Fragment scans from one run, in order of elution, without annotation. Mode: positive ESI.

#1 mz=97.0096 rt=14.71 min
• 78.9423: 7.8
• 88.0052: 56.0
• 88.1067: 3.1
• 93.0002: 7.2
• 94.0116: 8.1
• 97.0103: 100.0

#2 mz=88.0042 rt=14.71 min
• 76.9332: 6.5
• 79.0011: 37.9
• 83.9961: 4.3
• 88.0043: 100.0

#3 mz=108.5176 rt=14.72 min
• 77.0022: 7.0
• 77.9452: 7.0
• 85.0067: 7.2
• 87.0053: 18.8
• 88.0045: 62.7
• 89.0001: 7.6
• 91.9444: 8.4
• 94.0134: 9.0
• 96.0116: 16.4
• 96.0329: 7.0
• 97.0093: 62.9
• 98.0122: 100.0
• 98.9616: 6.8
• 99.0093: 8.4
• 105.9470: 7.0
• 105.9734: 8.2
• 106.0147: 84.0
• 106.9964: 6.6

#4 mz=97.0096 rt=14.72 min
• 77.9412: 9.5
• 79.9989: 14.7
• 88.0056: 28.4
• 97.0093: 100.0

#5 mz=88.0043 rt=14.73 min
• 75.0005: 9.1
• 76.9331: 7.4
• 79.0003: 18.9
• 84.0035: 26.8
• 84.9927: 9.8
• 88.0035: 100.0

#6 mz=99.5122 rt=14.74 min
• 78.9993: 13.7
• 79.9975: 1.4
• 83.9966: 2.0
• 88.0041: 57.8
• 89.0021: 10.1
• 93.0019: 2.0
• 96.0106: 1.7
• 97.0094: 100.0
• 98.0067: 19.2

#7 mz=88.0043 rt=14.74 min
• 77.9995: 89.8
• 79.0000: 50.0
• 80.9402: 33.0
• 83.9996: 100.0
• 88.0042: 45.4

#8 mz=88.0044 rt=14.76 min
• 77.9960: 8.5
• 82.9970: 52.7
• 83.9984: 20.6
• 85.0043: 21.2
• 86.0072: 46.0
• 88.0056: 100.0

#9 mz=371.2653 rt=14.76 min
• 118.9238: 8.4
• 124.0732: 6.4
• 180.9561: 10.1
• 198.9694: 10.5
• 199.0995: 5.8
• 201.9737: 6.0
• 205.0056: 6.0
• 216.9740: 6.0
• 248.1516: 18.5
• 258.0375: 11.8
• 264.2701: 6.0
• 272.1881: 7.4
• 304.1636: 6.6
• 309.7899: 6.0
• 311.1453: 6.4
• 312.2919: 5.5
• 324.8683: 6.8
• 344.8924: 8.1
• 362.2589: 10.5
• 363.7739: 8.1
• 369.7631: 7.2
• 371.2658: 100.0

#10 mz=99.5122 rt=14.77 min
• 77.0152: 3.2
• 77.9995: 10.4
• 78.9988: 23.8
• 79.0169: 7.5
• 79.9970: 4.4
• 83.9962: 5.6
• 85.0229: 4.2
• 87.0042: 56.6
• 88.0042: 70.0
• 89.0023: 11.9
• 89.0206: 3.2
• 94.0310: 4.4
• 96.0098: 52.9
• 97.0095: 100.0
• 98.0062: 23.2

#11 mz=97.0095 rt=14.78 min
• 76.9990: 13.4
• 77.9991: 36.8
• 82.9962: 27.6
• 87.0036: 100.0
• 97.0090: 11.8

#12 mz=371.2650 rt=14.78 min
• 112.0894: 7.1
• 124.0859: 8.4
• 141.0215: 5.6
• 148.0874: 6.0
• 162.9445: 7.3
• 185.9724: 6.4
• 198.9761: 5.3
• 232.8145: 7.1
• 232.9245: 6.0
• 243.1293: 5.3
• 245.1561: 7.1
• 258.0316: 5.3
• 258.7965: 5.2
• 264.2646: 12.9
• 300.7977: 5.2
• 304.9531: 7.8
• 337.3835: 5.2
• 339.8663: 5.2
• 346.4301: 5.6
• 358.7694: 6.7
• 363.2604: 9.4
• 371.2632: 100.0

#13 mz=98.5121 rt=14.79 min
• 76.0181: 1.9
• 77.9994: 19.4
• 78.9985: 1.6
• 79.0158: 1.4
• 82.9966: 3.1
• 84.0003: 3.3
• 85.0227: 3.8
• 86.0057: 7.1
• 87.0042: 100.0
• 88.0039: 14.6
• 88.0256: 1.9
• 90.9473: 2.9
• 96.0097: 85.5
• 97.0090: 25.5

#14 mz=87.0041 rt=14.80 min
• 78.9986: 81.6
• 81.9982: 75.5
• 85.0235: 100.0
• 87.0059: 65.3

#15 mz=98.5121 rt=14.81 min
• 77.9985: 18.5
• 82.9972: 3.9
• 85.0229: 1.1
• 86.0070: 2.9
• 86.9476: 1.2
• 87.0039: 100.0
• 88.0039: 10.4
• 89.9415: 1.4
• 90.9486: 2.6
• 95.0121: 3.1
• 95.9864: 1.0
• 96.0089: 67.3
• 97.0100: 8.2

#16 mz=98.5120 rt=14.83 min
• 77.9990: 19.9
• 78.9989: 2.1
• 82.9967: 2.8
• 86.0063: 1.4
• 87.0040: 100.0
• 88.0050: 4.4
• 88.0224: 2.0
• 90.9482: 1.4
• 95.0114: 3.9
• 96.0091: 87.5
• 97.0096: 5.6

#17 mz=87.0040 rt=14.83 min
• 77.0014: 22.9
• 81.9979: 10.9
• 85.0235: 18.8
• 87.0052: 100.0

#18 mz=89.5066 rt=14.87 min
• 76.0176: 1.6
• 77.9991: 14.1
• 82.9968: 3.7
• 86.0062: 2.9
• 87.0040: 100.0
• 88.0050: 2.0

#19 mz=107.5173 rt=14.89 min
• 75.0133: 5.1
• 77.0005: 18.8
• 77.9982: 12.9
• 80.0253: 8.9
• 81.9994: 11.8
• 82.9975: 13.4
• 85.0069: 17.3
• 86.0065: 87.1
• 87.0041: 79.7
• 87.0291: 10.0
• 87.0668: 6.4
• 88.9337: 17.6
• 89.9382: 5.9
• 92.8797: 5.6
• 93.0202: 5.0
• 95.0118: 100.0
• 96.0065: 6.7
• 96.0550: 7.5
• 98.0151: 7.5
• 105.0140: 5.6
• 105.0377: 13.7
• 106.0135: 6.7

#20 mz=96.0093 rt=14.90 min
• 76.9990: 12.6
• 81.0280: 7.6
• 82.9980: 5.0
• 86.0058: 100.0
• 87.0057: 20.2
• 93.0187: 6.3
• 94.0083: 10.6
• 96.0087: 14.6

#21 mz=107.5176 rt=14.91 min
• 77.0018: 11.4
• 81.9998: 4.5
• 83.9969: 1.6
• 86.0061: 100.0
• 87.0036: 49.9
• 88.9292: 18.1
• 88.9465: 3.8
• 89.9495: 5.6
• 90.8871: 6.4
• 90.9003: 8.3
• 90.9447: 5.0
• 93.0228: 5.3
• 95.0117: 67.0
• 96.0087: 45.6
• 96.9844: 4.4
• 98.0090: 14.2
• 104.0139: 10.6
• 105.0387: 5.8

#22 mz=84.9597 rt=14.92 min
• 79.0152: 5.8
• 84.9594: 100.0

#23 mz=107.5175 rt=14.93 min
• 77.0027: 10.1
• 77.0425: 5.9
• 78.9991: 8.4
• 82.9809: 14.5
• 84.0158: 8.8
• 86.0082: 100.0
• 87.0046: 48.2
• 88.9317: 28.2
• 89.9385: 14.1
• 90.9016: 10.3
• 90.9314: 6.1
• 94.0133: 10.7
• 95.0104: 35.6
• 96.0100: 40.2
• 96.9218: 5.1
• 97.9728: 8.6
• 98.0135: 8.2
• 99.0143: 9.1
• 99.9486: 6.5
• 104.0155: 6.7
• 105.0117: 8.0
• 105.0398: 15.6

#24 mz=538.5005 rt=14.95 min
• 162.8989: 11.8
• 178.1263: 13.5
• 214.9200: 16.2
• 230.9379: 10.1
• 238.9200: 11.3
• 288.9185: 10.3
• 321.9236: 21.1
• 384.6951: 10.6
• 404.9611: 10.6
• 426.7387: 10.1
• 428.7904: 10.1
• 433.9378: 10.8
• 453.9572: 23.3
• 489.5037: 12.0
• 489.6996: 11.1
• 489.9753: 11.1
• 495.0677: 10.1
• 496.4853: 11.1
• 498.4898: 78.4
• 498.6617: 11.5
• 507.4951: 100.0
• 535.7316: 10.1

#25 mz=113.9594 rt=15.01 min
• 75.9413: 4.3
• 81.9949: 10.4
• 86.9402: 5.7
• 88.9331: 5.5
• 88.9513: 6.9
• 89.0026: 23.4
• 90.0013: 4.6
• 90.9471: 100.0
• 91.9477: 6.0
• 97.0114: 4.2
• 97.9362: 5.0
• 98.0068: 37.2
• 99.0044: 5.6
• 100.9430: 28.8
• 100.9902: 4.2
• 101.0134: 4.8
• 104.0183: 4.7
• 106.0338: 4.6
• 107.0133: 8.9
• 108.9580: 11.6
• 110.9741: 4.8
• 111.9693: 9.8

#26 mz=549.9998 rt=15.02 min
• 95.0105: 6.9
• 115.9599: 30.7
• 133.9699: 7.2
• 159.7981: 3.6
• 166.9377: 4.2
• 411.8894: 3.9
• 508.9836: 13.1
• 517.9781: 4.5
• 518.5130: 5.0
• 525.9756: 6.4
• 526.4979: 6.3
• 526.9918: 100.0
• 527.4995: 16.1
• 528.4998: 5.6
• 537.5027: 6.7
• 538.5054: 61.5
• 539.0074: 17.5
• 539.4984: 4.8
• 540.0079: 4.5
• 540.5142: 3.7
• 545.9575: 5.2
• 547.8846: 4.7

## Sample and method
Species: Homo sapiens
Instrument: maXis 4G
Preparation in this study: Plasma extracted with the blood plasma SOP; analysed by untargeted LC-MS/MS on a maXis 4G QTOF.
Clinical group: healthy
Material: blood plasma
Title: Nobel twin study blood plasma
Repository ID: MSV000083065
